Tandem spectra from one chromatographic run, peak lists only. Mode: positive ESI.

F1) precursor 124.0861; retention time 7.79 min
123.091	24
124.037	4
124.087	100

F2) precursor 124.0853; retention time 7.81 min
83.060	4
116.968	3
119.959	4
124.087	100

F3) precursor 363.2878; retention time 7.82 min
147.122	5
149.025	18
150.965	6
158.966	5
176.973	6
179.016	8
226.950	5
236.998	6
237.989	4
305.204	10
321.135	5
321.684	8
324.088	5
361.143	6
363.289	100

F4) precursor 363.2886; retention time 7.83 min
95.084	5
128.948	5
133.977	7
149.022	8
150.034	5
158.970	14
163.122	5
184.890	4
236.995	5
247.133	6
247.913	5
284.284	5
297.146	4
303.148	4
321.148	7
323.328	5
342.964	6
361.183	5
363.285	100

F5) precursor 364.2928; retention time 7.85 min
142.999	41
158.964	100
188.922	77
226.950	46
268.939	49
275.134	67
305.235	41
336.883	49
362.071	85

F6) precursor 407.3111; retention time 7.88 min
99.079	8
130.037	5
135.120	9
137.133	6
180.925	4
182.897	4
184.079	13
237.106	6
264.266	6
295.254	4
308.250	4
337.114	4
338.126	5
362.351	5
365.176	7
367.153	5
380.850	10
405.157	6
405.195	9
407.317	100

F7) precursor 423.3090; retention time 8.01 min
90.974	8
95.086	15
114.957	7
123.047	8
155.083	10
162.994	7
174.988	11
176.977	10
183.018	8
184.889	13
189.004	19
191.025	7
201.043	8
217.163	6
312.833	6
321.858	7
377.223	9
390.350	9
400.249	6
421.232	34
421.374	6
423.307	100

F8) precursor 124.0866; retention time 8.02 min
84.041	4
115.965	11
116.969	2
124.086	100

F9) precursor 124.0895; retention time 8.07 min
83.059	7
107.063	4
115.964	3
116.973	9
122.098	5
124.087	100

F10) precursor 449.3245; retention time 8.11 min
82.947	10
96.093	9
121.101	6
140.900	9
184.897	7
201.893	10
219.102	9
223.832	10
242.932	7
243.850	6
302.835	5
332.815	7
346.783	5
359.261	8
369.285	7
389.244	7
416.286	7
417.211	6
447.255	8
447.294	18
449.325	100

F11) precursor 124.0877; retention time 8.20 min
114.997	3
124.087	100

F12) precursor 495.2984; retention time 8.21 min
80.947	9
81.031	4
115.965	4
139.073	3
162.907	4
184.076	14
218.979	3
221.147	3
243.864	3
284.816	6
285.987	3
299.138	4
322.353	4
351.993	3
369.787	3
397.064	4
412.948	3
417.188	4
437.328	4
438.330	3
493.542	3
495.302	100

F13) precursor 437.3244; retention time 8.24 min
109.099	7
123.073	6
149.027	8
155.885	9
184.134	16
184.896	11
185.118	8
197.014	9
221.056	6
233.228	7
296.221	8
313.268	6
320.857	6
335.224	5
336.125	7
371.169	7
394.822	6
408.405	6
419.262	10
435.246	5
435.352	10
437.327	100

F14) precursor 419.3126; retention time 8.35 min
80.946	9
82.947	3
147.089	4
159.008	3
182.894	3
183.114	4
208.957	3
242.849	3
263.234	3
267.265	3
277.260	7
321.150	3
331.211	5
331.255	6
360.797	3
394.884	3
403.885	3
405.364	2
414.025	2
417.434	3
419.312	100

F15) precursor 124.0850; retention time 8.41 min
83.059	7
97.028	2
116.965	3
124.087	100

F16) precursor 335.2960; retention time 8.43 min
107.967	44
109.103	44
121.099	46
132.987	40
162.887	44
182.075	38
214.061	38
237.117	33
251.205	46
265.226	40
267.867	37
289.192	40
289.249	69
293.251	46
296.299	35
305.802	44
335.291	100

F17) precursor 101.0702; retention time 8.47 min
84.078	6
101.071	100

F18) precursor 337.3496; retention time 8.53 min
80.948	11
81.069	27
168.038	18
190.102	20
229.126	16
241.115	11
247.153	11
249.261	11
268.272	11
303.313	22
316.141	12
320.301	18
323.319	13
337.352	100

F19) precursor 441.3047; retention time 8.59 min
80.945	6
95.088	7
113.003	4
162.903	10
196.070	5
228.229	4
232.025	7
254.882	4
271.165	4
284.820	5
315.160	7
343.801	5
347.792	4
367.116	5
393.177	5
417.241	4
420.945	4
438.294	4
438.505	100
438.718	4
439.219	6
439.512	30

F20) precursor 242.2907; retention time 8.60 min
85.099	80
178.966	83
184.052	100
184.892	80
192.010	57
197.108	77
200.863	80
201.119	93
233.898	80

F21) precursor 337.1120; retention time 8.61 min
80.950	100
151.033	77
200.955	69
220.902	81
239.987	100
295.148	85
298.307	69
307.159	100
334.901	69
335.074	85

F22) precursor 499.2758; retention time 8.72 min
107.967	18
162.904	12
184.077	12
184.888	15
226.958	10
282.128	7
284.813	38
285.826	12
302.825	22
388.857	11
404.748	8
406.739	12
430.996	8
455.313	16
464.045	10
479.396	9
496.330	9
497.279	10
497.333	11
497.370	8
497.396	10
499.275	100

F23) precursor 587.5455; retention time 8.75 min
80.948	20
81.030	6
90.976	6
169.126	8
175.074	5
187.097	5
190.908	6
264.266	10
284.807	7
287.218	6
337.110	5
346.790	6
346.972	5
403.046	5
408.274	7
414.778	11
464.216	6
468.710	7
472.740	8
504.997	5
583.891	7
587.553	100

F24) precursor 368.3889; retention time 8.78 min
109.101	5
118.974	7
142.936	10
144.143	12
173.176	13
176.069	7
183.054	9
184.892	7
185.894	16
195.064	7
213.194	7
242.849	7
252.881	9
284.815	6
292.215	9
320.857	7
321.145	6
324.814	13
350.337	7
363.665	6
366.364	7
368.392	100

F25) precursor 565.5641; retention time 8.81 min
85.101	7
90.974	8
93.000	7
184.890	12
226.951	9
281.297	9
282.280	78
282.824	8
283.285	21
284.813	9
299.308	16
309.328	30
310.313	100
311.317	18
327.339	21
342.778	8
346.795	13
352.825	6
362.330	7
513.279	7
562.355	10
565.563	85

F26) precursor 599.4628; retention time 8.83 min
87.043	24
158.969	43
167.141	20
190.874	20
198.924	20
225.921	28
313.101	23
319.218	35
321.244	92
323.258	19
324.910	18
415.232	24
435.342	29
435.408	23
558.511	19
561.472	18
582.996	20
587.314	19
596.411	19
596.883	22
597.447	19
599.459	100

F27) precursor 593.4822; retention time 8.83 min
113.096	6
218.924	5
236.241	13
260.971	6
264.268	22
284.817	9
310.313	9
339.351	6
384.742	9
456.293	5
504.692	6
547.287	10
576.576	16
577.578	8
590.068	100
590.346	9
590.403	52
590.740	67
590.996	10
591.079	24
591.425	7
591.495	6

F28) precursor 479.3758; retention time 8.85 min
80.941	49
121.102	49
140.069	70
147.116	79
169.034	57
175.958	49
218.918	51
232.090	62
238.257	47
264.271	47
275.959	51
278.899	66
284.818	72
285.814	47
310.828	57
315.085	57
349.916	64
419.165	51
436.350	100
476.307	89
476.420	57
477.382	55

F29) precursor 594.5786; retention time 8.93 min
117.097	11
149.137	8
158.964	8
176.985	10
180.069	9
190.902	22
216.919	10
236.239	30
238.248	11
254.256	12
254.288	8
256.897	8
264.268	55
265.271	22
282.285	12
323.249	9
346.790	8
505.667	9
576.574	100
577.519	11
577.574	28
578.564	18

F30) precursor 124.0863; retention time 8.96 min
83.061	2
116.976	1
124.087	100

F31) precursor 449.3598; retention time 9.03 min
97.027	9
140.959	5
149.024	5
184.887	8
187.034	10
216.924	10
243.945	7
267.083	8
281.925	9
282.822	6
285.254	7
332.020	5
352.345	6
363.696	10
374.760	6
379.159	6
383.227	11
408.031	8
427.184	9
446.251	6
447.314	6
449.361	100

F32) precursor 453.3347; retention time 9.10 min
80.945	4
182.898	3
184.900	6
187.037	97
188.042	8
188.907	3
189.049	5
205.052	6
216.920	9
218.920	4
233.916	3
255.258	3
267.066	3
277.080	3
284.812	6
311.149	4
383.001	4
384.132	3
408.425	5
411.321	3
450.362	8
453.333	100

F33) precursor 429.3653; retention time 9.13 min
90.977	62
138.100	10
147.070	9
158.969	18
163.111	17
165.090	100
166.092	12
167.069	11
173.098	14
175.111	18
177.090	17
179.107	8
187.112	10
190.909	9
191.105	7
219.136	12
226.954	38
304.983	10
404.842	7
427.266	8
427.299	26
427.350	10

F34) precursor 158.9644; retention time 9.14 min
90.977	100
135.976	11

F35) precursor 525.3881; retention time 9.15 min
82.943	9
90.980	11
159.036	15
184.893	10
190.903	100
191.901	12
208.914	7
226.950	19
245.150	40
246.145	8
320.871	9
325.214	68
326.185	9
326.221	19
352.803	11
484.397	8
496.844	10
522.548	12
522.592	34
523.250	11
523.596	34
525.389	98

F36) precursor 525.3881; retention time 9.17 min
90.979	5
124.934	4
140.906	4
184.880	4
190.900	22
191.903	9
208.904	5
229.075	10
245.151	54
246.149	6
252.885	7
291.996	4
298.349	5
325.212	50
326.186	6
326.214	11
400.809	4
458.341	6
522.593	26
523.359	6
523.598	17
525.390	100

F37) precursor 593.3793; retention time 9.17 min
90.978	6
163.149	6
184.888	9
186.134	9
246.119	8
258.894	9
261.110	9
283.262	10
289.957	8
297.251	11
300.983	8
325.213	40
326.216	7
337.132	8
525.394	87
526.388	32
590.072	11
590.402	9
591.033	7
591.376	7
591.498	100
593.380	15

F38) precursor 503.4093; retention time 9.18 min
96.917	5
125.975	5
164.911	4
184.885	5
204.949	5
207.871	5
227.027	6
252.880	7
253.149	9
284.820	6
307.189	5
313.091	6
316.983	5
320.861	6
349.206	4
379.271	10
388.860	10
435.203	5
477.968	5
501.385	10
501.431	5
503.403	100

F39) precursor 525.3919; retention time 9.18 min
115.075	9
123.041	9
133.084	8
186.996	11
190.903	100
191.905	11
208.909	20
245.148	12
252.882	17
269.304	12
270.318	9
299.252	12
309.073	11
320.859	13
325.211	17
326.219	21
388.849	12
482.769	8
487.269	9
522.596	51
523.599	36
525.390	65

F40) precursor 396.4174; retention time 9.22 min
90.977	32
115.963	6
133.087	8
158.965	34
184.895	10
191.901	6
199.074	9
200.203	6
202.898	4
226.924	11
226.955	34
227.988	6
228.233	6
284.291	13
284.812	20
285.305	6
285.804	6
331.807	7
372.982	5
394.305	8
396.422	100

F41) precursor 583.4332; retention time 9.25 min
80.948	21
82.945	9
118.085	11
141.130	11
183.009	10
184.888	37
208.918	18
248.857	15
253.145	9
280.861	9
280.889	9
299.326	12
302.245	9
313.917	9
344.764	13
413.105	9
420.464	9
450.140	9
513.378	9
568.519	11
580.566	9
583.433	100

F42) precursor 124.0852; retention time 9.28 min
83.059	2
84.048	1
115.965	1
121.963	1
124.087	100

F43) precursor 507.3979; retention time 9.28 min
82.943	7
101.110	9
120.989	7
132.985	7
140.066	6
144.100	7
168.031	6
171.192	6
180.899	6
196.981	6
216.925	7
240.133	13
279.209	7
280.263	6
284.815	9
285.244	7
304.983	9
312.069	9
437.203	7
440.950	6
505.336	17
507.404	100

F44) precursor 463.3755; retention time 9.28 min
90.977	37
123.939	10
132.979	6
158.965	49
174.959	9
178.048	11
184.877	9
226.951	100
227.934	7
228.956	9
230.878	8
232.124	10
270.320	7
293.023	9
329.166	9
337.063	8
362.875	13
394.295	8
406.360	9
416.885	15
460.492	9
461.000	8

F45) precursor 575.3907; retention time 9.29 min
80.947	16
90.976	20
132.985	9
200.961	10
201.120	6
313.306	6
321.026	6
325.220	7
336.924	10
341.929	7
352.794	5
382.768	5
417.833	6
507.352	10
507.404	100
508.412	39
509.408	5
510.405	6
544.529	7
572.422	6
573.355	14
573.451	10

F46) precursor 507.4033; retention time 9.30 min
80.950	5
87.043	4
109.101	8
151.129	4
184.891	6
200.953	6
204.987	4
226.946	8
236.240	4
254.880	4
279.232	5
299.262	4
314.912	5
346.784	5
352.752	4
437.208	5
442.978	4
449.227	5
483.810	4
504.315	7
505.328	10
507.400	100

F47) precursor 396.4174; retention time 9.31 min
90.977	32
131.084	8
132.977	11
158.963	59
175.029	7
184.898	10
190.905	6
194.123	11
200.970	7
207.108	10
209.071	6
226.950	40
242.849	5
249.113	8
329.244	7
352.795	6
355.974	7
357.149	14
361.282	5
394.250	6
394.912	7
396.421	100

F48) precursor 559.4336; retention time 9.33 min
80.946	17
90.963	13
90.976	33
105.059	19
158.963	46
198.027	12
206.142	13
207.134	13
216.919	17
221.048	12
224.132	14
226.950	89
264.271	16
326.865	18
352.814	20
422.868	12
430.921	15
493.998	13
542.559	14
544.511	21
557.521	13
559.429	100

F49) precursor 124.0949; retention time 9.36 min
83.062	100
115.965	74

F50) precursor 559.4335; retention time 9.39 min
90.977	18
109.101	14
152.161	11
158.968	17
167.145	10
226.950	42
255.158	8
256.268	15
257.211	14
280.264	17
282.285	22
319.303	10
380.820	8
414.678	9
516.901	9
538.522	19
539.518	14
544.499	11
556.525	20
557.289	10
557.539	12
559.430	100

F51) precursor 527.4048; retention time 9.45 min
82.065	3
90.977	6
132.985	3
151.148	3
158.968	3
190.897	3
208.913	4
226.954	17
245.149	13
250.255	5
268.262	3
317.216	4
320.862	4
324.993	3
327.228	41
328.229	4
347.794	3
484.430	3
524.844	5
525.359	6
525.859	3
527.403	100

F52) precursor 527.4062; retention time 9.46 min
158.965	2
190.902	6
191.904	2
208.910	2
226.951	9
245.123	2
245.150	18
247.154	1
250.256	5
270.268	2
292.225	1
321.153	1
327.172	2
327.228	30
328.235	8
358.957	1
480.442	1
506.497	5
507.507	2
525.355	3
525.842	3
527.405	100

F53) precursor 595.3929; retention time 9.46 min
90.976	4
125.130	4
158.968	7
170.182	4
226.951	5
228.061	4
245.149	29
246.150	3
258.888	5
299.199	6
327.230	47
328.211	5
329.226	3
362.920	4
527.338	5
527.404	100
527.644	3
528.413	27
529.415	6
575.508	4
592.467	4
595.397	20

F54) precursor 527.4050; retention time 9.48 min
190.901	5
191.921	1
226.952	1
238.249	1
245.149	26
246.153	4
263.154	2
273.181	2
300.199	2
327.228	47
328.230	9
329.233	2
506.492	1
524.381	1
525.269	1
525.340	1
525.450	2
527.404	100

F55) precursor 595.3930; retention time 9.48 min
209.231	2
226.960	2
245.150	40
246.148	5
258.893	2
327.228	50
328.229	14
417.859	3
527.327	3
527.407	100
528.351	3
528.410	40
529.420	2
595.389	11

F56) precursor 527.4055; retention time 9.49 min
158.973	1
190.900	1
226.952	1
245.080	1
245.150	19
246.153	5
273.190	1
299.191	1
327.167	1
327.230	29
328.236	5
329.244	1
345.235	1
524.600	1
525.348	1
527.404	100

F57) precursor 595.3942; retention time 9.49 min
81.069	2
146.889	2
150.134	3
243.143	2
245.151	27
246.157	4
299.199	3
313.225	2
327.228	43
328.234	5
329.237	2
407.226	2
527.406	100
528.410	23
529.416	5
553.029	2
593.493	4
595.392	18

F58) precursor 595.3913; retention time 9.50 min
90.975	8
121.102	8
191.966	4
209.101	5
245.151	30
246.159	6
258.891	4
271.229	6
299.191	9
309.279	4
320.859	5
327.230	44
328.235	12
399.209	4
525.285	7
527.331	9
527.406	100
528.407	40
529.425	8
563.495	4
592.367	5
595.394	40

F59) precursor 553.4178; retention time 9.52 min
80.949	9
130.965	3
156.938	3
176.940	3
216.917	9
226.962	4
282.297	3
283.282	4
284.816	4
298.345	8
300.351	5
303.939	4
327.232	4
328.225	3
353.802	3
500.937	3
545.516	5
550.629	100
550.989	4
551.335	4
551.632	72
553.421	30

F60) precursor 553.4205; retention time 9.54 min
104.011	3
197.079	3
226.952	5
271.165	5
296.252	4
298.345	9
299.202	6
299.353	7
327.221	3
328.230	6
341.819	3
347.255	3
352.898	5
449.262	3
487.246	3
512.981	3
532.512	5
550.631	100
550.706	3
551.349	4
551.635	53
553.419	14

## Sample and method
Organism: Homo sapiens
Acquired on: impact
Extract: ethanol-water (9:1)
Method: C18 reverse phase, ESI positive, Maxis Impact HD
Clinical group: healthy
Time: day 12
Material: feces
Title: Malawi Legume Study
MassIVE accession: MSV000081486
